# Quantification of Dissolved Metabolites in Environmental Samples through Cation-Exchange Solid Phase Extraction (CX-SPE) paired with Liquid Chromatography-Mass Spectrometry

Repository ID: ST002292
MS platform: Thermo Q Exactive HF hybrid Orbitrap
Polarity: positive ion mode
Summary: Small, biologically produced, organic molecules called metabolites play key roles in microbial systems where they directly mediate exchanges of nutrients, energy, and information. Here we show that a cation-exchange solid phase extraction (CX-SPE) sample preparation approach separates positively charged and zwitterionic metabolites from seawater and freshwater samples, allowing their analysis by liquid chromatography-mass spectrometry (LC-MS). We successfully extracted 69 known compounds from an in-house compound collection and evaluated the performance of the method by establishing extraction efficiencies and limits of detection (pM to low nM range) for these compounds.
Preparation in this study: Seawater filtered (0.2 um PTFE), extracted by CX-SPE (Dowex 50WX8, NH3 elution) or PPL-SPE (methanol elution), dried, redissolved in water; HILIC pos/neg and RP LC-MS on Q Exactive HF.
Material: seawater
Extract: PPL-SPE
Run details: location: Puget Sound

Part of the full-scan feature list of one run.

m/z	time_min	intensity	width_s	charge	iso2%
151.098	8.06	3.1e5	4	-	-
103.087	8.06	3.0e5	6	-	-
150.103	8.06	2.9e5	5	-	-
168.113	8.06	2.8e5	5	-	-
165.114	8.06	2.8e5	6	-	-
127.087	8.06	2.6e5	6	-	-
163.098	8.06	2.5e5	5	-	-
102.067	8.06	2.5e5	12	-	-
100.087	8.06	2.3e5	5	-	-
152.118	8.06	2.1e5	6	-	-
140.118	8.06	2.0e5	5	-	-
126.066	8.06	1.9e5	16	-	-
139.098	8.06	1.9e5	6	-	-
126.895	8.15	2.5e5	17	-	-
124.897	8.15	2.3e5	17	-	-
75.056	8.17	2.7e5	35	-	-
197.040	8.21	2.5e6	16	1	100
117.114	8.21	1.2e6	17	-	-
60.058	8.28	3.7e5	19	-	-
60.058	8.32	3.5e5	17	-	-
62.061	8.36	2.5e5	162	-	-
144.982	8.54	4.5e5	46	-	-
429.016	8.54	2.1e5	40	1	-
411.989	8.54	2.1e5	41	-	-
146.980	8.54	2.1e5	45	-	-
87.092	8.56	2.9e5	4	-	-
445.165	8.67	9.8e5	41	-	-
235.080	8.68	3.7e5	153	-	-
177.036	8.70	2.7e5	11	-	-
155.054	8.73	7.0e5	12	1	-
130.159	8.78	6.7e5	45	-	-
122.081	8.81	1.9e6	12	1	-
180.102	8.81	5.2e5	15	-	-
60.058	8.83	3.7e5	16	-	-
234.077	8.89	5.0e6	157	-	-
104.071	8.89	1.3e6	166	-	-
250.051	8.89	6.8e5	43	-	-
128.954	8.89	2.2e5	41	-	-
236.073	8.90	2.3e5	152	-	-
93.022	8.90	2.0e5	7	-	-
60.058	8.92	3.4e5	6	-	-
111.092	9.06	8.2e6	3	-	-
113.108	9.06	2.6e6	3	-	-
109.076	9.06	1.2e6	3	-	-
150.103	9.06	7.5e5	5	-	-
138.103	9.06	7.4e5	4	-	-
165.113	9.06	6.3e5	4	-	-
152.118	9.06	5.8e5	4	-	-
125.071	9.06	5.7e5	5	-	-
118.086	9.06	5.1e5	824	-	-
125.107	9.06	4.5e5	5	-	-
166.098	9.06	4.0e5	4	-	-
148.087	9.06	3.9e5	3	-	-
175.098	9.06	3.8e5	3	-	-
170.129	9.06	3.5e5	6	-	-
154.134	9.06	3.4e5	4	-	-
202.109	9.06	3.0e5	3	-	-
182.129	9.06	2.9e5	5	-	-
441.271	9.06	2.9e5	4	1	-
123.092	9.06	2.6e5	4	-	-
180.113	9.06	2.4e5	4	-	-
139.123	9.06	2.4e5	4	-	-
189.113	9.06	2.1e5	4	-	-
141.113	9.06	2.0e5	4	-	-
191.129	9.06	2.0e5	4	-	-
87.092	9.08	9.3e6	4	1	-
112.087	9.08	5.2e6	4	1	-
73.077	9.08	5.0e6	4	1	-
97.076	9.08	4.8e6	4	-	-
101.071	9.08	4.0e6	4	1	-
98.072	9.08	2.8e6	4	-	-
124.087	9.08	2.2e6	5	1	-
83.061	9.08	2.1e6	7	1	-
85.077	9.08	1.8e6	4	-	-
181.011	9.08	1.7e6	4	-	-
126.103	9.08	1.6e6	4	-	-
110.072	9.08	1.4e6	4	-	-
129.102	9.08	1.2e6	4	-	-
99.092	9.08	1.0e6	4	-	-
140.082	9.08	1.0e6	4	-	-
154.097	9.08	9.5e5	4	-	-
122.071	9.08	9.1e5	4	-	-
115.087	9.08	8.9e5	4	-	-
130.098	9.08	8.5e5	3	-	-
103.087	9.08	8.2e5	4	-	-
136.087	9.08	7.7e5	4	-	-
168.113	9.08	7.6e5	4	-	-
151.098	9.08	7.2e5	4	-	-
137.082	9.08	7.1e5	6	-	-
102.067	9.08	7.0e5	4	-	-
113.071	9.08	6.6e5	4	-	-
125.082	9.08	6.6e5	7	-	-
127.087	9.08	6.5e5	4	-	-
163.098	9.08	6.0e5	4	-	-
100.087	9.08	5.1e5	6	-	-
142.097	9.08	5.1e5	6	-	-
99.056	9.08	4.6e5	4	-	-
145.097	9.08	4.2e5	4	-	-
117.066	9.08	4.2e5	4	-	-
126.066	9.08	4.0e5	4	-	-
116.082	9.08	3.9e5	3	-	-
167.093	9.08	3.9e5	5	-	-
149.082	9.08	3.7e5	4	-	-
178.109	9.08	3.6e5	4	-	-
84.056	9.08	3.4e5	4	-	-
89.071	9.08	3.4e5	4	-	-
128.082	9.08	3.3e5	4	-	-
131.082	9.08	3.2e5	4	-	-
190.109	9.08	3.1e5	4	-	-
139.087	9.08	3.1e5	4	-	-
195.124	9.08	3.1e5	4	-	-
114.066	9.08	2.8e5	4	-	-
164.093	9.08	2.8e5	4	-	-
156.077	9.08	2.7e5	4	-	-
207.124	9.08	2.7e5	4	-	-
184.108	9.08	2.7e5	5	-	-
152.082	9.08	2.6e5	4	-	-
86.061	9.08	2.6e5	24	-	-
143.118	9.08	2.5e5	4	-	-
138.066	9.08	2.4e5	5	-	-
100.051	9.08	2.3e5	4	-	-
108.056	9.08	2.2e5	4	-	-
70.066	9.08	2.2e5	5	-	-
81.045	9.08	2.2e5	417	-	-
232.119	9.08	2.0e5	4	-	-
134.071	9.08	1.9e5	4	-	-
60.058	9.19	3.9e5	17	-	-
153.090	9.20	5.9e5	26	1	37
169.072	9.20	2.1e5	11	-	-
80.948	9.22	3.2e5	15	-	-
117.114	9.25	1.1e6	26	1	-
93.022	9.25	2.0e5	17	-	-
91.030	9.30	2.7e5	6	-	-
194.085	9.31	3.1e5	159	-	-
212.095	9.33	5.2e7	81	1	1
270.148	9.34	1.4e6	150	1	-
713.067	9.34	6.1e5	7	1	83
711.070	9.34	5.2e5	7	1	-
60.058	9.34	4.3e5	23	-	-
80.948	9.34	3.4e5	11	-	-
717.061	9.34	3.2e5	7	-	-
709.073	9.34	2.7e5	7	-	-
91.030	9.37	2.8e5	380	-	-
194.118	9.39	4.5e5	79	-	-
292.035	9.39	3.2e5	33	-	-
87.092	9.47	8.9e6	4	-	-
73.077	9.47	5.2e6	4	-	-
111.092	9.47	4.2e6	4	-	-
97.076	9.47	3.3e6	4	-	-
101.071	9.47	3.0e6	4	-	-
112.087	9.47	2.8e6	6	1	-
98.072	9.47	1.8e6	4	-	-
85.077	9.47	1.5e6	4	-	-
113.108	9.47	1.4e6	3	-	-
126.103	9.47	1.0e6	4	-	-
99.092	9.47	7.6e5	4	-	-
129.102	9.47	7.4e5	4	-	-
110.072	9.47	7.3e5	6	-	-
103.087	9.47	6.9e5	4	-	-
115.087	9.47	6.4e5	4	-	-
109.076	9.47	5.7e5	6	-	-
181.011	9.47	5.6e5	7	-	-
140.082	9.47	5.4e5	4	-	-
138.103	9.47	4.7e5	4	-	-
154.097	9.47	4.5e5	5	-	-
127.087	9.47	4.2e5	4	-	-
100.087	9.47	4.1e5	4	-	-
113.071	9.47	3.9e5	6	-	-
150.103	9.47	3.7e5	4	-	-
136.087	9.47	3.5e5	5	-	-
168.113	9.47	3.4e5	4	-	-
151.098	9.47	3.3e5	4	-	-
122.071	9.47	3.3e5	5	-	-
139.098	9.47	3.3e5	4	-	-
99.056	9.47	3.0e5	7	-	-
165.113	9.47	3.0e5	6	-	-
140.118	9.47	2.9e5	4	-	-
126.066	9.47	2.7e5	6	-	-
125.107	9.47	2.5e5	7	-	-
128.082	9.47	2.4e5	6	-	-
145.097	9.47	2.3e5	4	-	-
163.098	9.47	2.2e5	5	-	-
114.066	9.47	2.1e5	4	-	-
84.056	9.47	2.1e5	7	-	-
154.134	9.47	2.0e5	3	-	-
102.067	9.49	4.6e5	5	-	-
137.082	9.49	3.0e5	4	-	-
142.098	9.49	3.0e5	4	-	-
152.118	9.49	2.9e5	4	-	-
89.071	9.49	2.6e5	4	-	-
117.066	9.49	2.5e5	5	-	-
131.082	9.49	2.0e5	5	-	-
445.165	9.63	7.2e5	49	1	-
60.058	9.77	4.0e5	8	-	-
98.072	9.77	3.9e5	8	-	-
130.047	9.97	1.9e5	4	-	-
60.058	9.99	4.0e5	12	-	-
87.092	10.00	1.9e6	9	-	-
114.103	10.00	2.3e5	9	-	-
130.047	10.12	9.6e5	12	1	5
130.123	10.21	3.3e5	179	-	-
62.061	10.45	3.2e5	417	-	-
87.092	10.70	1.8e6	4	1	-
73.077	10.70	1.1e6	5	-	-
60.045	10.70	8.2e5	183	-	-
101.071	10.70	7.9e5	5	-	-
111.092	10.70	7.4e5	4	1	-
98.072	10.70	5.6e5	5	-	-
85.077	10.70	3.6e5	4	-	-
126.103	10.70	2.7e5	4	-	-
113.108	10.70	2.2e5	5	-	-
114.103	10.70	2.0e5	4	-	-
130.098	10.70	2.0e5	4	-	-
102.067	10.70	2.0e5	4	-	-
140.082	10.70	1.9e5	4	-	-
60.058	10.72	4.3e5	65	-	-
130.123	10.72	2.6e5	92	-	-
125.082	11.12	1.9e5	62	-	-
87.092	11.34	5.3e5	4	-	-
353.055	11.37	1.7e6	23	-	-
60.045	11.39	8.7e5	93	-	-
375.037	11.39	2.8e5	23	1	-
377.145	12.66	1.5e6	11	1	2
372.190	12.66	1.2e6	11	-	-
376.142	12.70	2.0e5	11	-	-
173.031	12.74	2.5e5	12	1	5
189.005	12.76	2.3e5	13	-	-
60.058	13.02	4.9e5	116	-	-
60.058	13.32	4.4e5	23	-	-
60.058	13.60	4.1e5	4	-	-
60.058	13.86	4.4e5	20	-	-
62.982	13.88	2.7e5	301	-	-
60.058	14.12	4.6e5	15	-	-
128.954	14.17	1.7e6	110	-	-
60.058	14.27	4.3e5	12	-	-
60.058	14.50	4.4e5	14	-	-
164.920	14.67	6.4e5	18	-	-
146.980	14.80	2.2e5	455	-	-
215.081	14.86	3.0e6	13	-	-
133.028	14.86	6.0e5	9	-	-
137.983	14.86	4.2e5	11	-	-
144.982	14.92	4.8e5	722	-	-
60.058	14.94	5.0e5	22	-	-
142.939	14.96	6.3e5	32	-	-
262.888	14.97	5.4e5	24	-	-
382.837	14.99	2.0e5	22	-	-
270.148	15.00	1.6e6	12	1	6
60.058	15.02	4.5e5	17	-	-
60.058	15.37	4.7e5	7	-	-
60.058	15.96	4.9e5	20	-	-
60.058	16.10	5.0e5	6	-	-
60.058	16.49	5.1e5	25	-	-
60.058	16.66	5.4e5	25	-	-
60.064	16.69	1.8e6	851	-	-
60.058	17.30	5.5e5	27	-	-
60.058	18.73	5.4e5	151	-	-
168.946	20.64	2.1e5	299	-	-
60.058	20.71	5.0e5	50	-	-
141.051	20.91	2.8e5	393	-	-
123.040	21.05	1.1e6	524	-	-
60.058	21.09	5.1e5	14	-	-
62.982	21.28	3.0e5	389	-	-
128.953	21.30	2.3e6	368	-	-
186.944	21.30	2.0e5	211	-	-
60.058	21.31	5.1e5	6	-	-
164.067	21.41	6.1e5	509	-	-
139.018	21.41	2.1e5	398	-	-
60.058	21.43	4.9e5	11	-	-
143.039	21.43	2.2e5	263	-	-
97.992	21.43	2.0e5	395	-	-
87.092	21.53	6.3e6	4	-	-
85.076	21.53	5.2e6	3	-	-
111.092	21.53	3.7e6	4	-	-
103.087	21.53	2.8e6	5	-	-
126.103	21.53	2.2e6	4	-	-
109.076	21.53	8.5e5	4	-	-
142.097	21.53	6.7e5	4	-	-
100.087	21.53	6.7e5	4	-	-
113.107	21.53	6.3e5	4	-	-
117.102	21.53	6.2e5	5	-	-
99.092	21.53	4.8e5	3	-	-
127.087	21.53	4.8e5	4	-	-
114.066	21.53	4.7e5	6	-	-
115.087	21.53	4.3e5	4	-	-
150.102	21.53	3.8e5	6	-	-
151.098	21.53	3.7e5	3	-	-
165.113	21.53	3.6e5	4	-	-
89.071	21.53	3.6e5	4	-	-
72.081	21.53	3.6e5	18	-	-
138.102	21.53	3.4e5	4	-	-
96.056	21.53	3.4e5	4	-	-
128.082	21.53	3.3e5	4	-	-
129.102	21.53	3.0e5	6	-	-
101.108	21.53	2.4e5	4	-	-
131.081	21.53	2.0e5	3	-	-
